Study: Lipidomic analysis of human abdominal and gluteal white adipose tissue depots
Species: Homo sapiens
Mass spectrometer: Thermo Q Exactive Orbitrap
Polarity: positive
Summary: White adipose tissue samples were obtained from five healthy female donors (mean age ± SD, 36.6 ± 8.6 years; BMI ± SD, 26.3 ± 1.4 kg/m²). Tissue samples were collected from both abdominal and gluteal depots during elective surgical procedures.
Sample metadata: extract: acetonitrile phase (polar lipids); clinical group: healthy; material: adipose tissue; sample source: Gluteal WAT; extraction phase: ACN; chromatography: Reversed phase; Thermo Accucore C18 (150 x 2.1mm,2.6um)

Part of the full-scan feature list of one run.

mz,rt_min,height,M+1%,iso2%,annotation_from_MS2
406.2809,4.46,3.6e6,24,-,C20H40NO7+
728.4862,4.55,9.0e5,-,-,
524.3726,4.59,6.4e6,29,5,LPC 18:0; C26H54NO7P [M+H]+
423.2880,4.64,6.8e5,-,-,
692.3103,4.68,2.4e6,32,-,
697.2657,4.68,7.6e5,-,-,
720.3416,4.68,6.3e5,-,-,
482.3254,4.72,6.8e5,-,-,
738.3893,4.86,8.6e5,-,-,
717.4601,4.86,8.6e5,-,-,
449.3039,4.86,7.8e5,36,-,
902.3965,4.95,3.2e6,61,-,
885.3690,4.95,1.5e6,-,-,
930.4279,4.95,9.9e5,-,-,
907.3517,4.95,7.5e5,-,-,
362.2985,4.99,1.8e6,50,-,
723.5896,4.99,8.8e5,41,13,
340.2852,5.03,2.6e6,47,-,
679.5634,5.03,8.0e5,43,-,
458.4214,5.12,6.2e5,31,-,C27H56NO4+
725.5222,5.17,6.2e5,88,-,
692.3101,5.21,1.4e6,-,-,
703.5093,5.21,9.0e5,80,-,
468.4423,5.25,3.1e6,31,-,
681.4960,5.25,1.1e6,84,-,
659.4829,5.30,1.4e6,66,-,
565.4053,5.34,1.3e6,-,-,C40H53O2+
628.1962,5.34,9.7e5,58,41,
637.4697,5.39,1.5e6,66,-,
615.4566,5.43,1.7e6,67,-,
284.2953,5.43,1.6e6,18,-,
918.6219,5.48,2.3e6,58,-,
923.5772,5.48,2.1e6,60,-,
593.4436,5.48,1.9e6,63,-,
939.5512,5.48,1.0e6,59,-,
568.4279,5.48,9.5e5,38,-,
566.4103,5.48,8.2e5,-,-,
463.3192,5.52,2.0e6,30,-,
328.3215,5.52,1.8e6,-,-,
423.3272,5.52,8.8e5,27,-,C29H43O2+
567.4199,5.52,8.3e5,-,-,
571.4304,5.56,1.9e6,66,-,
549.4170,5.56,1.7e6,60,-,
413.2671,5.61,2.1e7,26,4,
436.3431,5.61,1.4e7,29,4,
429.2412,5.61,4.6e6,28,5,
540.4273,5.61,3.7e6,34,-,C31H58NO6+
803.5445,5.61,8.9e5,52,-,
422.3273,5.61,8.1e5,-,-,C25H44NO4+
391.2851,5.65,2.7e7,26,-,
527.4042,5.65,1.4e6,57,-,
279.1597,5.65,1.3e6,18,-,C16H23O4+
361.2227,5.70,4.4e6,-,-,Tributyl citrate; C18H32O7 [M+H]+
746.4600,5.70,2.3e6,44,12,
476.3302,5.70,1.1e6,31,-,
459.3032,5.70,7.1e5,28,-,
510.4530,5.74,1.4e6,-,-,
751.4154,5.74,1.3e6,47,13,
554.4793,5.74,1.1e6,35,-,
505.3909,5.74,1.0e6,60,-,
774.4913,5.74,6.3e5,45,-,
371.3163,5.78,1.2e7,22,3,Di(2-ethylhexyl) adipate; C22H42O4 [M+H]+
393.2984,5.78,8.1e6,24,3,
416.3742,5.78,5.5e6,26,-,
388.3430,5.78,1.5e6,22,-,C22H42O4 [M+NH4]+
483.3780,5.78,7.4e5,71,-,
409.2722,5.83,7.9e5,-,-,
451.3192,5.87,8.9e7,25,4,
473.3012,5.87,4.1e7,26,4,
496.3771,5.87,3.2e7,29,4,
489.2752,5.87,3.9e6,20,-,
482.3613,5.87,3.1e6,-,-,
499.2972,5.87,2.3e6,-,-,
522.3734,5.87,1.8e6,28,-,
477.3155,5.87,1.2e6,-,-,
468.3458,5.87,8.5e5,-,-,
510.3926,5.87,6.9e5,-,-,
504.3614,6.05,9.6e5,-,-,
463.3792,6.05,6.4e5,-,-,C29H51O4+
934.6422,6.10,2.6e6,63,20,
955.5713,6.10,1.4e6,58,-,
939.5975,6.10,1.0e6,-,-,
368.4258,6.19,3.2e6,28,4,
702.2153,6.23,8.6e5,72,46,
354.3010,6.32,1.1e6,49,-,
376.3151,6.32,6.0e5,62,-,
441.2986,6.41,2.1e6,30,4,
464.3749,6.41,1.0e6,31,5,
565.4054,6.50,2.8e6,44,10,Canthaxanthin (Euglenanone); C40H52O2 [M+H]+
713.4623,6.50,1.7e6,-,-,
718.4177,6.50,1.3e6,-,-,
734.3918,6.50,7.6e5,49,-,
419.3165,6.54,1.9e6,26,3,C26H43O4+
259.1698,6.54,1.6e6,16,-,
712.4538,6.54,6.5e5,-,-,
503.3298,6.59,2.2e6,30,-,
548.3880,6.59,1.0e6,-,-,
490.4032,6.72,8.2e5,30,-,
312.3267,6.76,9.0e5,24,-,
509.3255,6.85,6.2e5,29,-,
455.3143,6.90,7.8e5,29,-,
433.3324,6.90,7.3e5,28,-,
338.3424,6.94,3.2e6,22,-,FA 22:1 amide; C22H43NO [M+H]+
493.3513,6.99,2.4e6,29,5,
488.3960,7.03,3.1e6,27,-,
516.4274,7.03,1.9e6,34,6,C29H54O6 [M+NH4]+
552.1983,7.12,1.2e6,48,30,
673.5296,7.17,7.2e5,41,-,SM 32:2;O2; C37H73N2O6P [M+H]+
776.2342,7.17,7.1e5,76,59,
568.4587,7.21,1.7e6,33,-,C33H62NO6+
492.4061,7.39,2.2e6,34,6,
485.3042,7.43,1.2e6,33,6,
469.3302,7.47,5.4e6,31,5,
447.3480,7.47,3.7e6,32,-,
469.3662,7.65,4.0e6,36,7,
429.3738,7.65,2.6e6,37,7,C29H49O2+
448.3921,7.65,8.7e5,30,-,
483.3457,7.92,6.7e5,31,-,
490.4032,8.10,8.0e5,29,-,
540.4277,8.10,7.6e5,35,-,
516.4273,8.14,7.3e6,32,6,C29H54O6 [M+NH4]+
902.5770,8.14,4.8e6,51,15,PI 38:5; C47H81O13P [M+NH4]+
544.4584,8.14,3.8e6,34,6,C31H58O6 [M+NH4]+
537.3565,8.14,2.3e6,33,7,
885.5505,8.14,7.8e5,47,13,C47H81O13P [M+H]+
521.3825,8.19,6.6e6,31,6,C29H54O6 [M+Na]+
876.5613,8.19,2.2e6,50,15,
907.5323,8.19,1.1e6,52,15,C47H81O13P [M+Na]+
625.5204,8.19,8.4e5,43,-,
850.2527,8.19,6.3e5,72,58,
429.3736,8.28,3.5e6,31,5,C29H49O2+
626.2168,8.32,1.8e6,53,36,
675.5447,8.41,1.6e7,41,10,SM 32:1;O2; C37H75N2O6P [M+H]+
830.5705,8.41,1.2e6,52,-,
678.5080,8.41,9.5e5,37,10,PC 28:0; C36H72NO8P [M+H]+
704.5233,8.45,3.9e6,42,10,PC 30:1; C38H74NO8P [M+H]+
754.5391,8.45,1.9e6,44,-,
697.5265,8.45,1.0e6,43,9,C37H75N2NaO6P+
780.5547,8.50,4.8e6,48,-,C44H78NO8P [M+H]+
553.3910,8.50,2.4e6,30,5,
531.4088,8.50,1.7e6,33,5,
752.5211,8.50,6.5e5,50,-,C40H76NO8P [M+Na]+
701.5603,8.54,2.1e7,44,10,SM 34:2;O2; C39H77N2O6P [M+H]+
760.5131,8.54,2.2e6,44,11,PS 34:2; C40H74NO10P [M+H]+
723.5420,8.54,1.6e6,44,11,C39H77N2NaO6P+
955.7584,8.59,3.0e6,66,20,
950.8032,8.59,1.8e6,63,20,
933.7764,8.59,8.5e5,62,21,
730.5392,8.68,1.0e7,45,12,PC 32:2; C40H76NO8P [M+H]+
806.5705,8.72,7.5e6,52,15,C46H81NO8P+
778.5369,8.72,1.1e6,45,-,C42H78NO8P [M+Na]+
756.5550,8.77,1.8e7,48,12,
786.5290,8.77,1.1e6,47,12,PS 36:3; C42H76NO10P [M+H]+
1194.8205,8.81,6.4e5,84,-,
759.5904,8.86,1.4e6,45,12,
570.5485,8.86,6.3e5,41,-,
780.5551,8.99,6.8e6,47,-,C44H78NO8P [M+H]+
677.5606,8.99,6.3e5,38,-,
430.9148,8.99,5.9e5,9,-,
782.5702,9.04,9.4e6,47,13,
692.5238,9.08,7.3e5,37,-,PC 29:0; C37H74NO8P [M+H]+
689.5605,9.12,1.1e7,42,10,
718.5393,9.12,2.7e6,43,10,
768.5550,9.12,1.7e6,47,-,
711.5422,9.12,7.8e5,40,-,
301.1416,9.12,5.8e5,-,-,
836.5448,9.26,1.4e6,56,-,PS 40:6; C46H78NO10P [M+H]+
904.5922,9.39,2.0e7,53,17,
744.5548,9.39,7.8e6,47,13,C41H78NO8P [M+H]+
909.5471,9.39,4.8e6,53,16,
627.5357,9.39,4.1e6,46,10,
887.5657,9.39,3.7e6,53,16,
931.5291,9.39,2.0e6,54,16,
832.5861,9.39,1.5e6,54,-,PC 40:7; C48H82NO8P [M+H]+
770.5695,9.39,1.4e6,49,11,C43H80NO8P [M+H]+
766.5362,9.39,1.1e6,47,-,
544.4582,9.44,1.1e7,34,6,C31H58O6 [M+NH4]+
549.4135,9.44,8.7e6,35,6,C31H58O6 [M+Na]+
806.5703,9.44,5.8e6,51,-,PC 38:6; C46H80NO8P [M+H]+
565.3874,9.44,2.5e6,34,9,
355.2845,9.44,7.0e5,25,-,
828.5523,9.44,6.7e5,51,-,
572.4894,9.48,3.7e6,41,8,
790.5761,9.48,1.7e6,55,-,PC O-38:7; C46H80NO7P [M+H]+
569.3821,9.48,1.4e6,34,-,
547.4003,9.48,1.2e6,34,-,
762.5289,9.52,4.5e6,44,-,C40H76NO10P [M+H]+
700.2354,9.52,1.6e6,64,47,
784.5114,9.52,7.8e5,48,-,C40H76NNaO10P+
764.5601,9.57,5.2e6,48,-,PC O-36:6; C44H78NO7P [M+H]+
536.1664,9.57,1.1e6,44,29,
834.5265,9.57,9.9e5,46,-,
812.5443,9.62,5.2e6,48,15,
838.5597,9.62,1.5e6,53,14,
793.5930,9.70,1.0e6,-,-,
752.5590,9.70,8.6e5,-,-,C43H78NO7P [M+H]+
808.5849,9.75,5.8e7,52,-,
830.5667,9.75,9.2e6,48,-,
728.5202,9.75,4.9e6,42,-,
832.5082,9.75,9.3e5,43,-,
764.5237,9.75,8.2e5,42,-,
703.5756,9.80,2.1e8,44,10,
782.5696,9.80,1.9e8,50,-,
732.5541,9.80,1.5e8,44,12,
725.5573,9.80,3.7e7,44,10,
706.5385,9.80,3.1e7,42,11,PC 30:0; C38H76NO8P [M+H]+
804.5512,9.80,2.6e7,50,-,
788.5432,9.80,2.2e7,44,12,C42H79NO10P+
754.5361,9.80,1.9e7,43,-,
738.6470,9.80,1.5e7,41,12,
740.5589,9.80,4.6e6,50,-,PC O-34:4; C42H78NO7P [M+H]+
810.5276,9.80,3.5e6,51,-,C42H78NNaO10P+
872.5386,9.80,2.5e6,52,-,
760.6282,9.80,2.4e6,54,-,
822.5232,9.80,2.3e6,41,19,
820.5250,9.80,2.0e6,45,-,
748.5279,9.80,1.7e6,49,-,C43H75NO7P+
770.5103,9.80,1.7e6,43,15,C43H74NNaO7P+
765.0544,9.80,1.7e6,53,-,
779.5431,9.80,1.3e6,90,-,
792.5508,9.80,1.0e6,82,-,
805.0530,9.80,9.6e5,-,-,
898.5540,9.80,8.1e5,69,-,
729.5695,9.80,7.9e5,-,-,
742.5334,9.80,7.3e5,59,-,
769.0534,9.80,6.6e5,-,-,
889.5291,9.80,6.1e5,-,-,
778.0626,9.80,5.8e5,91,-,
834.6007,9.84,2.9e6,49,16,PC 40:6; C48H84NO8P [M+H]+
793.5469,9.84,2.4e6,41,-,
740.0461,9.84,1.4e6,50,-,
726.0590,9.84,9.0e5,-,-,
744.4948,9.84,5.8e5,41,-,
722.5125,9.88,3.1e6,50,-,C41H73NO7P+
385.3467,9.93,6.0e5,-,-,
784.5844,9.97,1.4e8,47,13,
806.5664,9.97,2.1e7,47,-,
729.5919,9.97,5.7e6,42,11,SM 36:2;O2; C41H81N2O6P [M+H]+
874.5545,9.97,2.1e6,58,15,
728.5628,9.97,1.0e6,-,-,C41H78NO7P [M+H]+
536.5041,9.97,8.5e5,41,-,
558.4868,9.97,7.8e5,-,-,
816.5918,9.97,7.3e5,50,-,
768.0465,9.97,7.1e5,-,-,
751.5728,9.97,6.9e5,61,-,
891.5472,9.97,6.0e5,26,-,
790.5755,10.02,3.0e6,48,-,PC O-38:7; C46H80NO7P [M+H]+
758.6278,10.02,8.2e5,62,-,
753.0548,10.02,7.8e5,102,-,
758.5704,10.06,4.0e8,46,12,C42H81NO8P+
780.5513,10.06,6.2e7,47,-,C42H80NNaO8P+
848.5387,10.06,6.8e6,48,14,
781.0527,10.06,4.6e6,20,19,
766.5378,10.06,4.5e6,61,-,C43H77NO8P+
796.5249,10.06,3.7e6,55,21,C42H80KNO8P+
794.0604,10.06,2.3e6,54,-,
865.5293,10.06,1.6e6,54,17,
769.5602,10.06,1.5e6,91,-,
916.5274,10.06,8.4e5,53,-,
838.5094,10.06,7.6e5,69,47,
838.5589,10.06,7.5e5,59,-,
740.5243,10.11,8.9e6,46,-,C41H75NO8P+
814.5589,10.11,6.1e6,46,16,
758.4994,10.11,3.2e6,48,11,
690.5080,10.11,1.2e6,42,-,
762.5047,10.11,1.1e6,48,-,
836.5428,10.11,9.8e5,50,-,
698.5119,10.11,8.9e5,35,-,C39H73NO7P+
717.5914,10.15,1.6e6,-,-,SM 35:1;O2; C40H81N2O6P [M+H]+
743.5443,10.29,1.9e6,-,-,
810.6004,10.33,1.1e7,50,13,PC 38:4; C46H84NO8P [M+H]+
832.5833,10.33,1.5e6,40,-,C46H84NO8P [M+Na]+
774.5441,10.33,9.8e5,47,-,
792.5903,10.38,3.0e7,51,-,C46H83NO7P+
716.5239,10.38,6.0e6,48,11,C39H74NO8P [M+H]+
814.5723,10.38,5.1e6,50,-,
748.5292,10.38,4.3e6,43,-,
843.5833,10.38,2.4e6,49,12,
818.6050,10.38,1.3e6,53,-,
738.5061,10.38,8.7e5,40,-,
770.5112,10.38,6.4e5,-,-,
509.5049,10.38,6.1e5,40,-,
791.0805,10.38,5.8e5,-,-,
753.6148,10.42,1.3e8,44,11,
766.5750,10.42,1.1e8,49,-,C44H81NO7P+
775.5955,10.42,1.9e7,42,11,
788.5566,10.42,1.7e7,47,-,
705.5916,10.42,1.1e7,43,9,SM 34:0;O2; C39H81N2O6P [M+H]+
752.6088,10.42,8.4e6,-,-,
774.5903,10.42,2.0e6,-,-,
727.5734,10.42,1.9e6,46,-,C39H81N2O6P [M+Na]+
856.5439,10.42,1.0e6,51,-,
746.5710,10.47,1.2e7,45,10,
772.5852,10.47,7.0e6,-,-,C43H82NO8P [M+H]+
690.5441,10.47,4.6e6,44,-,C38H77NO7P+
840.5754,10.47,2.1e6,51,22,
429.3734,10.47,1.9e6,31,-,C29H49O2+
712.5266,10.47,8.1e5,43,-,C38H76NNaO7P+
716.5599,10.51,1.9e7,43,-,PC O-32:2; C40H78NO7P [M+H]+
720.5550,10.51,9.0e6,42,10,C39H79NO8P+
742.5409,10.51,4.1e6,-,-,C39H78NNaO8P+
796.5842,10.51,3.4e6,51,-,C45H83NO8P+
738.5422,10.51,3.2e6,41,-,
490.4263,10.56,1.6e6,33,-,alpha-TOCHOPHERYL ACETATE; C31H52O3 [M+NH4]+
794.6056,10.60,2.8e7,51,12,C46H84NO7P [M+H]+
816.5872,10.60,4.4e6,49,-,
717.5922,10.60,3.4e6,37,7,
768.5539,10.60,1.6e6,-,-,
767.5451,10.60,9.5e5,-,-,
780.6320,10.60,6.0e5,50,-,
820.6218,10.65,1.0e6,52,12,
774.2540,10.65,9.8e5,77,52,
768.5904,10.69,5.1e7,49,-,PC O-36:4; C44H82NO7P [M+H]+
798.5998,10.69,1.3e6,42,12,
794.5100,10.69,1.1e6,61,-,
832.5453,10.69,1.0e6,45,-,
711.5682,10.69,8.9e5,35,-,
742.5757,10.74,1.3e8,48,-,
750.5442,10.74,2.7e7,47,13,C43H77NO7P+
764.5565,10.74,2.2e7,45,-,C42H80NO7P [M+Na]+
772.5268,10.74,3.4e6,48,10,
577.4448,10.74,1.4e6,33,-,
692.5596,10.74,1.3e6,43,14,PC O-30:0; C38H78NO7P [M+H]+
663.4551,10.78,1.8e8,46,11,Tris(2;4-di-tert-butylphenyl)phosphate; C42H63O4P [M+H]+
680.4814,10.78,1.1e8,47,12,
724.5289,10.78,6.8e7,45,-,C41H75NO7P+
708.5128,10.78,5.1e7,49,13,
685.4365,10.78,4.0e7,46,11,
790.5607,10.78,3.3e7,47,-,
746.5107,10.78,7.9e6,44,-,
723.5114,10.78,5.5e6,-,-,
718.5742,10.78,4.9e6,40,9,PC O-32:1; C40H80NO7P [M+H]+
694.4969,10.78,4.8e6,47,15,
812.5421,10.78,4.7e6,51,10,
773.5885,10.78,3.7e6,-,-,
572.4894,10.78,2.4e6,37,-,TG 30:0; C33H62O6 [M+NH4]+
768.4951,10.78,2.3e6,43,13,
726.4639,10.78,1.9e6,53,14,
776.5592,10.78,1.4e6,65,-,
834.5236,10.78,1.3e6,68,26,
736.5449,10.78,1.1e6,50,-,
794.5691,10.78,1.1e6,-,-,C43H82NNaO8P+
722.5291,10.78,1.1e6,-,-,
802.5735,10.78,7.3e5,57,-,
742.6455,10.78,6.6e5,-,-,
731.4937,10.78,6.5e5,44,-,
721.5082,10.78,6.5e5,-,-,
836.4801,10.78,5.8e5,40,-,
701.4107,10.83,1.1e7,46,14,
610.1854,10.83,5.9e6,49,37,
780.5901,10.83,3.9e6,49,-,C45H82NO7P [M+H]+
674.5131,10.83,2.1e6,39,10,
834.6015,10.87,2.0e6,58,-,C48H85NO8P+
770.6056,10.92,2.5e7,48,10,
726.5405,11.01,7.9e6,46,11,C41H76NO7P [M+H]+
748.5229,11.01,1.2e6,47,-,
744.5907,11.05,2.9e7,45,11,
700.5290,11.05,2.8e7,45,11,C39H75NO7P+
722.5107,11.05,4.2e6,-,-,C39H74NNaO7P+
836.6168,11.05,3.5e6,56,20,
756.5914,11.09,4.6e6,44,9,C43H83NO7P+
738.5447,11.14,4.5e6,40,-,C42H77NO7P+
795.5737,11.14,2.1e6,98,-,
760.6442,11.14,1.5e6,42,-,
730.5756,11.14,1.2e6,39,-,
792.5550,11.14,9.3e5,59,-,
785.0860,11.14,6.2e5,-,-,
760.5865,11.18,3.3e8,47,12,C42H82NO8P [M+H]+
782.5677,11.18,5.0e7,50,-,C42H82NNaO8P+
850.5549,11.18,6.7e6,47,12,
783.0693,11.18,3.9e6,15,-,
798.5411,11.18,2.8e6,48,18,
867.5457,11.18,1.5e6,45,-,
797.6250,11.18,1.4e6,22,-,
771.5753,11.18,1.3e6,101,-,
840.5260,11.18,8.0e5,85,34,
918.5418,11.18,8.0e5,71,-,
807.5753,11.23,1.9e6,72,-,
770.0612,11.23,1.3e6,21,-,
704.5579,11.23,9.1e5,42,-,
734.5711,11.27,9.7e7,45,11,
810.6012,11.27,8.9e7,51,20,C46H84NO8P [M+H]+
756.5534,11.27,1.3e7,44,-,
832.5831,11.27,1.2e7,52,21,
537.3959,11.27,7.6e6,30,4,
532.4406,11.27,5.6e6,34,-,
515.4138,11.27,2.1e6,-,-,
824.5366,11.27,1.6e6,49,-,
900.5713,11.27,1.6e6,52,18,
772.5241,11.27,1.3e6,42,-,
553.3701,11.27,1.3e6,35,13,
753.5629,11.27,9.1e5,23,-,
848.5580,11.27,7.3e5,61,-,
560.4719,11.32,1.6e6,34,-,
809.6512,11.32,6.2e5,68,29,
538.5205,11.36,1.6e6,37,-,
560.5024,11.36,1.5e6,38,-,
520.5099,11.36,6.5e5,36,-,
731.6080,11.41,1.6e7,43,10,SM 36:1;O2; C41H83N2O6P [M+H]+
744.5553,11.41,6.0e6,49,28,
